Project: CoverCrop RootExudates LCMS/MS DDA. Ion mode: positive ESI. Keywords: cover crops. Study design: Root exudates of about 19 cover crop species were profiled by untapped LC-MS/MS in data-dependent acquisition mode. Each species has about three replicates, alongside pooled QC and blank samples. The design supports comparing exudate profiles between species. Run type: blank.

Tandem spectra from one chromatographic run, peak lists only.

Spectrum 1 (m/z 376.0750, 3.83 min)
MZ	81.077	102.037	122.014	138.129	150.014	156.133	157.107	161.136	174.147	178.085	178.120	191.116	196.133	200.047	208.137	211.116	217.117	245.104	246.099	259.132	273.101	276.120	278.134	279.146	281.167	295.162	319.173	341.165
Abundance	7.0	5.6	7.0	7.6	4.7	8.1	6.1	7.2	4.9	7.5	11.4	5.6	24.9	4.7	5.2	12.5	4.9	5.8	5.8	5.4	7.6	7.6	100.0	27.3	6.1	10.4	11.4	11.0

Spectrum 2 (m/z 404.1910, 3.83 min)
MZ	99.046	108.091	120.080	125.062	126.050	126.057	126.063	142.131	144.062	144.071	145.071	191.121	208.137	244.149	247.146	250.113	275.112	343.175	347.172	355.212	361.211	368.207	368.226	369.212	369.230	386.212	386.227	387.228
Abundance	13.7	19.0	21.7	20.6	23.6	24.7	19.3	14.9	14.5	25.8	14.9	14.9	57.5	14.8	19.4	29.7	14.1	21.5	14.9	14.1	17.5	100.0	36.5	20.6	26.3	83.5	34.9	49.1

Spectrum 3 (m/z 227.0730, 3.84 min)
MZ	81.074	83.015	100.933	100.985	100.998	101.954	115.011	117.037	117.073	128.147	129.071	132.081	139.049	145.017	147.045	161.062	166.064	167.062	174.071	181.089	184.079	184.091	185.068	189.044	200.100	210.061	211.069	213.051
Abundance	7.7	12.4	10.3	21.6	21.9	5.9	9.8	19.3	15.7	8.5	6.4	10.0	15.2	100.0	6.4	16.0	5.7	15.5	6.7	6.2	11.1	10.0	7.7	59.2	6.7	19.8	6.2	9.0

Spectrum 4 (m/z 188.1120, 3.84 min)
MZ	91.057	99.074	102.045	106.065	110.104	113.023	115.051	115.060	119.089	127.054	128.062	128.068	129.067	130.085	131.068	131.077	132.087	133.054	133.063	144.085	145.071	146.107	147.110	160.113	172.111	172.118	172.129	186.136
Abundance	5.5	3.3	3.2	3.2	4.3	3.3	3.3	8.7	5.4	8.8	5.7	5.5	3.6	6.2	6.1	6.6	14.5	4.0	4.0	6.1	3.2	5.0	3.3	100.0	6.2	4.9	6.9	3.2

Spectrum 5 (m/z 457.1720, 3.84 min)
MZ	120.086	155.153	182.153	188.158	195.147	210.154	237.235	238.240	255.246	275.137	276.149	277.153	277.228	278.140	278.229	283.126	306.948	341.108	357.111	357.217	358.220	359.232	360.230	375.119	375.244	439.177	439.192	440.310
Abundance	5.9	7.1	5.9	7.3	13.0	8.2	66.2	8.7	30.0	35.2	7.2	49.1	17.9	5.6	9.9	7.5	7.6	5.9	66.9	29.6	29.1	100.0	9.3	11.9	9.3	12.1	26.9	5.6

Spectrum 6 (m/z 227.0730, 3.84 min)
MZ	55.058	72.949	91.056	95.025	100.936	100.963	100.988	117.036	117.040	128.038	130.051	130.056	139.050	139.059	143.002	145.019	145.032	146.048	155.119	161.064	166.061	167.064	184.092	189.041	189.049	196.081	210.067	211.071
Abundance	7.0	11.3	10.5	13.0	11.9	10.5	12.2	11.1	17.3	6.6	8.3	10.7	32.6	28.1	9.7	100.0	12.6	11.5	7.0	25.1	7.4	39.7	16.9	19.4	48.7	6.4	25.8	8.2

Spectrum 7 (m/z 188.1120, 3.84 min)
MZ	91.054	105.042	116.063	117.063	117.072	118.035	127.054	127.064	129.074	130.022	132.077	133.072	134.091	134.107	143.063	143.086	147.104	154.072	156.098	160.114	161.119	162.057	170.096	171.064	172.099	172.118	173.117	186.092
Abundance	3.5	4.8	3.3	6.3	3.3	3.3	5.3	4.0	6.2	3.3	3.3	9.3	4.0	8.7	3.3	3.3	3.5	8.7	13.5	100.0	9.7	4.3	3.7	11.2	3.3	4.8	10.2	4.0

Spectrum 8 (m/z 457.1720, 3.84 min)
MZ	86.099	108.047	173.163	195.151	237.237	247.153	255.240	255.253	275.135	275.147	277.142	277.156	277.168	277.226	291.020	331.231	335.251	357.113	357.217	358.108	359.230	359.244	359.273	360.236	375.238	439.174	439.187	439.199
Abundance	8.1	7.0	8.9	15.2	44.7	6.8	40.4	10.7	27.1	11.6	12.5	51.1	23.2	12.9	9.6	12.2	6.9	59.6	64.7	7.7	100.0	47.8	7.3	19.9	10.8	8.2	21.2	8.8

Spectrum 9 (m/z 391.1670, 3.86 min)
MZ	97.038	107.054	120.086	120.963	121.083	128.028	142.073	183.065	183.073	190.093	193.088	194.091	197.127	206.048	208.147	215.072	231.195	249.165	258.124	259.117	283.114	309.161	328.139	347.230	351.126	351.141	362.174	374.271
Abundance	32.3	23.7	71.8	21.5	28.0	30.2	20.1	31.7	21.6	91.9	25.1	29.4	28.7	25.1	28.0	20.8	81.3	23.0	22.3	29.4	24.4	23.0	25.1	23.7	57.2	100.0	27.3	58.2

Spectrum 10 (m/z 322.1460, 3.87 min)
MZ	57.041	99.103	112.113	113.122	115.083	131.090	145.063	149.019	149.029	156.095	166.967	167.073	168.104	173.084	175.117	176.092	177.033	187.013	207.064	209.079	214.121	216.033	222.094	233.074	286.243	304.167	304.178	304.198
Abundance	6.4	7.6	100.0	7.6	19.1	5.2	9.5	5.9	32.1	5.8	12.7	7.0	9.4	10.7	6.0	5.6	6.6	7.6	14.5	5.4	5.8	6.6	8.7	13.1	5.4	14.5	16.2	14.6

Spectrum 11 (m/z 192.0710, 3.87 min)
MZ	91.056	105.068	106.064	106.072	107.074	108.081	108.089	109.081	109.089	110.006	117.056	131.068	131.076	132.082	134.061	135.063	148.079	149.084	150.091	151.096	174.092	175.052
Abundance	1.9	1.5	10.7	2.2	30.7	34.4	7.6	2.1	2.7	1.0	1.9	1.5	1.2	5.0	43.4	3.0	2.2	52.8	100.0	6.7	12.4	1.6

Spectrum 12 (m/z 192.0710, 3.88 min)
MZ	92.048	106.066	106.075	107.074	108.081	108.088	109.082	109.089	117.059	121.089	122.096	131.070	132.082	134.061	135.061	148.076	149.084	150.091	151.095	151.103	174.083	174.093
Abundance	1.0	12.9	2.8	28.9	37.0	9.3	2.4	1.8	2.9	2.1	1.3	1.5	6.6	50.7	1.6	1.2	47.9	100.0	5.5	1.8	1.4	7.0

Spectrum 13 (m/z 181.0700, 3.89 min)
MZ	65.038	77.039	78.036	79.055	91.057	95.079	98.964	102.024	103.054	103.061	108.086	115.063	124.115	127.061	128.062	140.049	141.067	141.075	152.062	152.070	153.063	153.078	154.068	163.061	165.073	166.079	176.076	178.074
Abundance	2.6	3.1	2.1	3.2	1.8	3.1	4.9	3.2	2.5	8.3	3.3	2.3	2.4	4.7	2.1	3.6	8.1	15.1	4.3	3.1	4.1	3.1	4.0	2.5	100.0	30.7	1.9	8.3

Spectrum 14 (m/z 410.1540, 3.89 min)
MZ	97.028	110.101	112.114	126.055	129.110	144.068	149.024	159.050	169.107	170.121	208.129	208.136	210.111	222.127	226.143	228.909	244.101	244.163	245.170	251.112	270.133	292.081	320.244	349.243	356.168	374.168	392.174	393.171
Abundance	9.6	8.5	15.0	32.4	6.2	24.0	25.0	6.7	12.9	7.8	14.5	31.4	6.2	8.5	7.7	8.8	6.9	26.1	8.8	8.1	7.8	16.5	7.2	8.0	6.9	61.7	100.0	13.8

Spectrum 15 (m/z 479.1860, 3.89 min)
MZ	153.073	177.139	188.121	242.193	257.088	283.137	284.129	287.100	305.154	306.153	349.138	356.179	358.229	359.158	366.225	375.123	378.793	379.182	380.172	399.010	405.133	418.256	433.110	433.232	450.323	460.177	462.180	463.193
Abundance	28.6	34.0	59.3	26.4	36.3	26.4	29.7	30.8	42.9	62.6	41.8	100.0	31.9	49.4	27.5	26.4	26.4	36.3	28.6	27.5	27.5	48.3	30.8	31.9	41.8	39.6	28.6	34.0

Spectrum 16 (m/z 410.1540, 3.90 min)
MZ	97.032	98.059	108.044	108.051	108.089	126.057	127.044	144.067	149.018	149.027	158.061	166.139	208.133	208.140	210.044	226.150	240.213	244.152	244.166	245.180	273.095	291.076	309.190	370.077	374.163	375.165	392.177	393.172
Abundance	12.2	8.7	17.6	10.7	10.7	73.4	11.7	15.6	8.9	28.9	8.7	11.5	16.1	17.8	8.7	13.2	9.2	19.4	8.7	15.4	16.8	17.3	12.4	9.4	72.5	16.6	100.0	27.2

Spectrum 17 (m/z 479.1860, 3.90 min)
MZ	118.085	125.060	136.114	157.057	192.152	193.063	212.079	240.105	264.130	277.133	284.111	305.163	316.102	319.083	325.030	326.075	337.723	384.137	404.139	405.199	420.146	420.256	435.191	435.293	435.315	459.161	461.225	462.132
Abundance	27.3	24.3	39.4	43.4	38.4	37.4	53.5	45.5	27.3	50.5	26.3	100.0	33.3	36.4	34.4	25.3	33.3	35.4	26.3	46.5	27.3	40.4	61.6	26.3	36.4	26.3	41.4	30.3

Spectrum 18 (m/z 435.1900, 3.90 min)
MZ	121.106	138.126	155.154	156.148	173.163	173.171	196.096	235.145	237.165	237.234	238.236	253.154	255.172	255.245	256.171	256.245	271.174	273.193	276.192	335.142	335.235	336.236	337.249	338.253	353.242	353.256	417.201	435.189
Abundance	2.0	2.6	14.5	2.1	6.0	3.4	1.9	2.0	2.5	83.4	10.3	8.1	24.3	100.0	3.5	12.1	3.5	2.4	3.5	2.1	17.1	4.0	39.4	6.8	6.4	1.9	2.3	6.4

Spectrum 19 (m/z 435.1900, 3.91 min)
MZ	138.127	140.140	155.153	155.160	156.152	173.166	174.020	174.173	235.143	237.165	237.233	238.165	238.243	253.158	255.168	255.178	255.244	256.177	256.249	271.162	335.223	335.238	336.243	337.251	338.256	353.237	353.248	435.191
Abundance	2.6	4.4	9.4	5.0	3.3	4.8	3.8	3.6	4.2	9.5	72.8	2.9	3.6	4.0	25.1	18.3	100.0	4.9	11.0	2.7	7.1	18.8	7.0	50.6	17.4	2.8	9.3	5.3

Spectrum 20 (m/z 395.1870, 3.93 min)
MZ	136.080	170.046	201.921	204.106	208.112	231.114	232.052	238.008	247.094	255.965	261.096	267.168	268.166	268.191	282.136	285.132	287.140	294.142	303.202	312.159	313.133	314.154	349.216	354.027	378.232
Abundance	7.3	5.1	5.1	7.6	6.0	6.5	5.3	5.3	7.6	5.1	6.2	100.0	9.1	6.7	5.3	8.5	5.1	5.4	6.2	6.0	4.9	7.6	4.9	8.4	6.5

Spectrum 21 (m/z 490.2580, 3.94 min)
MZ	87.044	89.060	89.067	103.042	103.077	111.051	131.074	133.083	133.090	177.116	187.109	191.094	220.117	220.136	235.117	315.168	323.172	329.167	333.197	340.092	345.169	349.135	349.659	392.191	395.307	419.094	436.206	490.265
Abundance	20.8	100.0	41.9	52.5	14.1	14.5	25.0	40.8	66.4	19.7	11.3	18.3	17.6	11.6	18.0	26.8	18.3	13.4	15.2	12.3	11.6	14.8	14.5	22.9	16.9	12.0	37.7	21.7

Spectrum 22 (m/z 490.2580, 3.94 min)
MZ	70.072	87.048	89.060	103.039	103.060	108.081	112.110	117.081	133.086	147.065	151.102	207.073	221.091	301.125	319.157	334.187	348.181	350.136	375.213	389.182	390.213	404.078	408.200	419.156	430.160	439.235	461.288	473.197
Abundance	36.9	15.4	58.8	100.0	18.4	17.1	17.1	13.3	57.6	40.7	19.3	18.9	13.3	12.4	17.6	13.3	14.1	15.4	16.7	13.3	21.0	12.0	12.0	23.6	18.0	21.9	19.7	12.4

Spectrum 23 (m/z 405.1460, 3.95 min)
MZ	109.052	122.063	135.034	181.086	187.061	217.102	217.116	218.108	219.078	229.174	232.910	241.061	241.110	257.099	275.119	306.139	316.203	317.123	320.154	322.177	343.167	347.153	347.171	348.183	361.154	376.172	388.017	388.226
Abundance	16.7	40.4	64.7	21.0	25.3	33.1	37.5	23.7	22.6	17.8	18.9	30.2	23.7	23.2	17.8	23.2	20.0	24.8	21.6	16.7	28.0	29.5	100.0	28.6	21.0	39.9	17.8	28.0

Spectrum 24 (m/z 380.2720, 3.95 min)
MZ	74.062	104.073	113.065	123.081	129.055	139.116	149.133	152.073	180.061	193.160	211.081	214.152	230.089	239.024	259.211	323.117	326.267	326.284	327.277	344.195	344.222	344.281	344.302	345.188	345.273	345.292	362.292	362.307
Abundance	28.0	38.1	11.1	8.7	34.4	10.2	8.7	14.0	9.3	11.9	20.9	16.3	14.3	9.0	8.7	11.4	67.7	17.6	40.5	11.9	12.2	100.0	38.5	15.1	10.8	39.3	82.6	54.9

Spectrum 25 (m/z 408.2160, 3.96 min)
MZ	82.067	133.091	137.040	147.082	191.123	194.070	194.096	198.118	223.058	234.110	236.129	247.153	272.172	276.978	289.155	291.060	298.157	303.221	326.128	326.167	336.223	343.107	345.122	362.183	373.049	391.192	406.163	408.213
Abundance	38.6	28.1	21.0	17.5	24.5	22.4	18.2	22.4	17.5	18.2	28.1	19.6	29.5	44.2	23.2	17.5	18.2	21.0	17.5	23.9	65.9	25.3	30.2	28.8	17.5	18.2	17.5	100.0

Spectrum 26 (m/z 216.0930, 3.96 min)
MZ	55.058	70.029	79.052	80.996	84.091	98.025	102.032	115.057	116.034	116.043	120.054	121.089	122.025	123.045	127.056	127.940	128.062	132.071	134.097	142.067	159.116	160.084	164.024	170.094	182.097	183.095	189.135	202.082
Abundance	1.9	12.9	2.5	2.1	2.5	100.0	3.4	7.2	12.4	3.9	4.6	2.2	2.4	2.6	2.2	2.1	1.9	2.0	3.0	2.7	2.2	3.1	4.0	2.0	5.8	1.9	4.5	1.8

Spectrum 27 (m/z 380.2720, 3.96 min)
MZ	74.062	95.087	104.070	112.111	129.053	151.116	154.093	213.062	229.088	244.140	281.115	282.103	290.244	293.113	293.208	300.259	304.161	308.255	309.268	326.259	326.271	344.281	344.296	345.284	362.169	362.285	362.297	363.176
Abundance	6.1	6.2	15.8	11.3	9.2	6.8	7.4	6.8	5.3	5.0	5.5	7.2	7.4	6.1	6.7	7.5	5.3	6.3	6.8	13.7	42.3	100.0	18.3	21.5	6.1	15.8	21.5	5.1

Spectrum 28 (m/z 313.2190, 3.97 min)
MZ	107.054	119.070	120.008	123.021	128.070	133.109	141.114	143.075	151.048	154.124	155.129	163.091	171.150	181.054	185.081	196.130	200.128	209.021	209.078	222.151	231.086	232.037	232.133	253.217	253.231	254.227	272.156	273.089
Abundance	5.1	8.1	4.5	5.4	5.0	8.3	4.5	4.2	5.6	85.8	8.1	4.1	27.6	6.8	5.0	5.9	4.5	4.2	4.4	6.5	5.9	4.1	4.2	19.1	100.0	5.7	4.5	6.2

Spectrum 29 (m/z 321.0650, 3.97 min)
MZ	79.057	98.074	110.101	112.114	129.064	135.081	140.076	144.042	152.064	159.034	182.046	192.115	196.056	197.071	206.048	207.068	207.085	219.063	222.095	222.145	227.173	233.050	239.109	263.057	273.101	277.074	278.062	303.159
Abundance	29.7	87.1	41.6	55.4	60.4	29.7	29.7	38.6	27.7	37.6	48.5	46.6	28.7	29.7	35.7	82.7	29.7	38.6	35.7	26.7	28.7	41.6	100.0	42.6	45.5	56.4	39.6	39.9

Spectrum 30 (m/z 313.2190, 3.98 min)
MZ	114.059	121.033	121.108	124.002	126.053	132.108	133.151	146.101	149.090	151.037	154.124	154.131	155.132	171.146	171.156	172.135	172.160	196.097	196.132	223.066	232.088	235.131	236.170	251.128	253.229	254.223	254.236	296.172
Abundance	5.1	6.0	10.2	4.9	7.4	15.7	4.4	7.4	8.6	7.6	28.4	10.8	5.5	15.0	34.5	14.3	5.8	4.9	4.9	7.0	4.8	5.5	6.7	12.7	100.0	8.9	9.3	9.2

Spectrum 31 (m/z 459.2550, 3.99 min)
MZ	87.045	89.062	99.048	107.081	115.071	126.061	131.091	133.087	177.092	177.116	177.126	192.108	201.095	221.133	231.087	238.023	298.146	341.987	348.190	351.107	360.187	370.707	377.223	397.172	407.114	441.266	443.042	459.249
Abundance	10.5	77.1	11.1	6.7	4.4	8.2	6.5	100.0	4.1	13.4	14.2	5.2	4.9	5.8	5.6	7.1	4.1	4.3	5.0	11.4	6.1	4.4	5.5	4.3	7.8	4.7	4.9	14.8

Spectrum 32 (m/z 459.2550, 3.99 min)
MZ	72.081	87.042	87.050	89.060	90.066	99.046	112.116	133.086	133.097	137.097	177.111	177.119	211.071	239.154	247.111	250.033	257.262	297.102	315.097	319.057	329.144	333.209	344.164	359.306	397.066	402.292	424.180	442.217
Abundance	2.8	4.4	2.5	100.0	4.0	3.1	3.5	75.2	9.7	3.5	5.9	4.3	3.5	2.7	3.1	2.4	3.4	3.5	3.4	2.5	4.0	4.6	2.4	4.0	4.4	2.6	2.5	2.9

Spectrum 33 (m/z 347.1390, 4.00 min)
MZ	81.068	82.064	105.036	120.089	140.032	143.089	145.015	148.067	156.079	169.090	197.088	197.106	220.137	228.044	231.023	232.105	239.134	248.130	255.130	261.111	262.164	268.147	288.204	289.160	289.177	290.164	290.183	329.113
Abundance	4.6	7.8	7.6	12.4	7.6	5.8	6.3	4.1	6.5	8.1	5.0	4.6	4.6	4.3	5.0	4.6	12.4	8.4	5.5	5.1	5.5	5.8	4.1	100.0	30.0	15.9	7.5	5.0

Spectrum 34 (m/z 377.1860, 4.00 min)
MZ	58.068	111.036	126.059	135.088	137.051	140.060	148.116	174.080	181.092	187.088	211.060	236.130	263.151	271.080	319.142	319.165	319.181	320.175	320.194	342.270	343.128	359.163	359.220	360.199	360.269	360.284	361.126	377.181
Abundance	5.0	5.2	5.8	5.0	5.9	9.8	7.9	9.4	7.1	5.4	8.8	5.8	7.5	5.4	11.5	15.0	25.8	8.2	5.9	23.4	9.6	6.9	7.1	8.2	9.1	22.0	6.3	100.0

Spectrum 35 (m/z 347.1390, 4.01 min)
MZ	69.050	91.054	133.049	136.057	175.014	183.100	192.067	194.154	198.899	218.099	227.114	242.029	243.174	247.156	257.103	260.085	265.117	265.133	266.158	273.154	275.084	283.094	288.076	289.166	290.164	290.174	290.199	338.348
Abundance	4.6	6.1	3.8	4.0	4.0	6.1	4.5	4.0	7.0	5.3	4.0	7.0	4.3	8.0	4.8	8.9	6.5	6.4	15.5	4.5	6.7	4.6	4.5	100.0	6.1	14.5	4.3	6.4

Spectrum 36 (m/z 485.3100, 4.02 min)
MZ	114.099	128.069	130.051	133.092	143.035	210.150	213.077	227.176	227.187	228.165	242.124	272.181	281.066	284.128	323.233	323.247	337.210	337.225	340.267	341.235	341.248	342.245	351.115	355.221	355.242	424.245	467.326	468.320
Abundance	34.4	18.2	14.1	11.0	11.0	90.8	10.7	14.2	22.8	35.3	11.5	16.9	12.0	11.8	10.7	16.7	23.5	23.2	19.8	25.2	100.0	23.2	16.9	12.0	12.8	11.8	17.1	22.0

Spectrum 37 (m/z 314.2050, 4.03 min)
MZ	82.035	102.082	112.115	114.093	115.093	131.095	131.113	131.120	138.134	139.085	139.112	150.070	150.093	156.143	166.118	167.110	176.146	209.051	215.047	215.082	228.036	228.050	229.054	233.097	256.008	268.136	280.195	285.052
Abundance	4.2	3.9	5.1	100.0	9.2	4.2	4.9	18.6	5.2	4.3	6.4	4.9	6.4	6.7	6.4	8.9	6.3	4.0	5.4	5.4	6.3	4.0	4.5	8.3	4.5	4.2	5.7	4.9

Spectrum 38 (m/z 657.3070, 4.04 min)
MZ	213.122	230.127	244.156	246.122	264.043	284.034	300.160	336.167	342.189	382.200	421.203	460.210	463.243	492.211	508.202	512.167	522.243	525.655	538.159	540.232	553.991	557.220	566.283	593.281	595.175	613.265	639.323	650.906
Abundance	28.7	27.6	41.4	26.4	49.4	35.6	34.5	41.4	34.5	26.4	34.5	27.6	35.6	27.6	27.6	36.8	48.3	44.8	27.6	27.6	100.0	37.9	95.4	27.6	39.1	32.2	34.5	41.4

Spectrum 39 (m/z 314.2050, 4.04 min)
MZ	93.073	107.089	112.114	114.091	117.942	121.100	121.106	128.077	138.131	145.041	148.976	165.021	166.124	166.135	175.041	215.096	216.162	217.124	227.033	232.114	232.961	234.172	255.135	269.140	271.159	273.130	279.129	297.099
Abundance	8.2	9.4	7.8	100.0	6.4	6.4	6.3	8.2	7.2	8.5	6.7	9.3	11.2	6.3	5.7	5.2	5.7	5.7	8.4	14.5	9.3	8.4	5.2	5.1	4.9	6.0	12.0	5.4

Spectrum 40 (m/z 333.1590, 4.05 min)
MZ	68.049	112.127	119.090	143.090	146.097	149.027	153.048	156.073	183.126	189.108	193.089	195.058	196.057	206.114	214.136	218.061	233.142	234.112	234.144	246.181	251.178	252.124	252.149	252.163	257.167	274.128	315.204	319.186
Abundance	10.1	14.7	14.7	25.4	11.3	18.4	23.5	15.1	16.3	10.1	21.4	10.9	10.9	51.6	10.5	10.1	10.5	59.9	12.1	13.8	22.6	100.0	11.3	14.2	17.6	22.6	13.8	12.1

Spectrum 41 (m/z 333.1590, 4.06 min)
MZ	93.059	120.081	135.082	136.995	141.969	146.099	163.114	164.161	180.152	181.085	189.065	191.074	199.020	205.133	206.118	207.088	209.033	234.111	235.094	242.074	246.148	252.125	262.112	270.154	275.205	278.100	289.103	315.147
Abundance	8.5	11.8	12.6	13.2	12.9	7.4	8.2	10.0	7.9	18.5	7.9	12.1	7.4	8.2	45.0	10.9	7.9	48.5	8.2	13.5	7.6	100.0	9.4	10.0	18.8	7.6	12.9	7.6

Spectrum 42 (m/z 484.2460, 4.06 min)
MZ	112.112	114.094	140.079	160.128	183.057	196.173	207.095	208.133	210.152	228.159	238.125	244.198	319.164	323.230	323.239	337.209	337.221	341.250	358.264	358.276	365.990	404.139	436.083	439.174	445.074	450.312	466.293	468.320
Abundance	11.8	65.8	13.0	10.9	9.2	31.1	11.5	13.0	44.6	32.2	12.1	18.3	13.6	15.8	24.6	13.1	17.1	100.0	17.5	22.1	16.0	10.4	33.4	20.1	15.4	10.0	25.7	11.5

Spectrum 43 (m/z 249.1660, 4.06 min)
MZ	69.046	71.928	81.070	83.090	124.084	133.992	139.051	145.014	145.024	145.070	151.124	152.126	161.066	161.075	166.083	167.088	167.099	167.120	168.113	168.128	178.911	189.057	198.006	208.866	215.065	230.063	231.148	233.070
Abundance	81.8	3.5	8.9	8.4	5.3	3.6	8.0	6.0	11.8	5.0	45.3	4.7	8.9	4.0	4.0	10.1	3.3	100.0	5.1	4.8	3.3	3.3	3.9	3.3	4.0	6.8	4.0	15.0

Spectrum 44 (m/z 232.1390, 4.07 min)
MZ	81.069	83.054	91.054	93.058	106.067	107.075	128.061	129.069	130.070	131.088	132.081	141.067	145.105	146.098	151.085	158.090	158.100	159.111	162.129	172.110	172.119	173.119	174.129	188.150	189.151	199.139	212.150	214.163
Abundance	4.9	4.9	8.4	7.4	74.5	14.2	5.6	6.4	6.5	5.6	13.5	6.7	5.2	27.4	6.1	8.7	46.4	11.9	100.0	12.8	19.7	5.8	9.9	12.3	6.7	7.7	8.4	23.0

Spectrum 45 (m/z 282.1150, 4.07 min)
MZ	55.057	69.047	84.963	91.050	93.076	95.092	96.056	103.055	107.099	110.061	128.065	141.144	152.114	153.053	166.129	181.050	182.057	182.066	182.115	185.090	186.084	187.098	196.101	200.072	201.074	202.996	215.166	264.232
Abundance	13.0	15.3	5.1	6.6	6.0	11.5	10.0	5.5	11.9	5.1	5.1	9.4	6.4	6.2	7.0	6.6	6.9	11.2	6.8	6.0	5.3	5.8	9.0	100.0	51.4	5.3	5.5	7.5

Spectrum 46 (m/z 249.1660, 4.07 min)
MZ	69.046	81.061	81.074	91.056	100.993	107.053	108.039	109.065	121.065	122.055	123.097	132.092	133.063	135.052	139.963	145.015	150.059	151.049	151.124	165.114	167.121	168.124	169.032	189.043	189.049	190.930	210.084	214.132
Abundance	28.8	3.3	2.5	3.9	3.2	2.8	6.5	4.3	2.8	3.3	2.2	2.9	2.3	2.1	2.1	5.5	5.8	2.8	49.7	3.5	100.0	12.3	2.9	2.3	3.9	2.3	4.3	3.3

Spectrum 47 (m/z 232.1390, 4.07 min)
MZ	59.054	91.058	93.055	106.065	106.975	107.070	108.082	128.059	143.075	144.082	146.098	151.054	151.086	158.093	158.101	159.094	159.104	162.128	163.128	172.113	172.124	174.134	175.086	184.114	188.144	189.163	214.161	215.169
Abundance	8.1	7.1	6.1	100.0	4.8	8.3	17.8	7.0	4.9	5.4	67.7	5.2	10.6	39.2	63.7	5.1	30.2	99.1	5.5	53.8	11.1	18.4	5.4	13.2	19.0	4.8	40.8	15.0

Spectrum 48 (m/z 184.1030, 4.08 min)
MZ	55.053	57.039	65.042	69.071	83.052	83.086	84.044	84.960	84.966	85.029	85.035	85.053	92.026	93.032	101.966	102.056	103.051	105.072	111.054	121.100	124.899	129.070	141.058	154.075	156.067	157.098	163.044	169.093
Abundance	6.2	13.7	5.6	8.1	12.3	12.3	27.1	14.2	9.9	100.0	15.1	6.7	5.6	10.4	8.1	26.0	7.6	9.2	14.3	8.7	12.0	12.3	5.9	17.1	7.6	11.2	14.8	7.6

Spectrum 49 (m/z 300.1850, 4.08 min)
MZ	69.069	91.055	93.072	94.074	95.087	105.070	112.112	121.010	140.106	140.116	158.119	161.133	165.075	166.080	170.103	174.098	182.123	207.140	210.121	211.094	218.124	219.074	219.147	222.189	240.192	240.205	241.208	255.022
Abundance	3.8	3.7	8.3	6.4	13.8	4.1	6.5	6.1	25.2	15.0	100.0	4.4	4.3	4.3	5.3	4.7	7.4	4.7	4.0	9.7	6.5	5.4	3.8	5.5	22.5	25.6	4.1	8.0

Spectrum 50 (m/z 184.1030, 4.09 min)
MZ	81.034	83.047	83.088	84.043	84.048	84.084	84.094	84.963	85.029	86.029	86.063	91.058	100.931	100.939	102.062	102.933	111.041	111.046	112.043	123.118	124.908	130.065	130.074	149.038	156.078	157.077	166.070	170.108
Abundance	6.2	13.3	13.3	11.2	32.5	8.0	8.3	26.9	100.0	18.9	9.7	6.5	5.9	6.2	6.8	6.8	8.0	5.9	6.2	9.7	18.9	5.9	8.9	6.8	6.2	6.8	9.7	8.9

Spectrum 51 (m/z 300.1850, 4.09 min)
MZ	84.097	95.084	97.064	100.113	137.099	140.109	141.091	158.114	158.125	159.117	164.006	166.124	169.077	170.112	182.117	184.140	194.114	195.112	201.075	219.072	219.082	224.140	238.133	240.197	241.117	254.163	272.126	283.024
Abundance	7.7	18.3	11.5	17.7	16.5	90.4	12.4	55.8	44.1	17.7	15.1	13.0	8.6	10.9	8.9	8.0	11.8	9.5	11.8	16.8	20.3	8.3	9.5	100.0	8.9	12.4	9.2	7.7
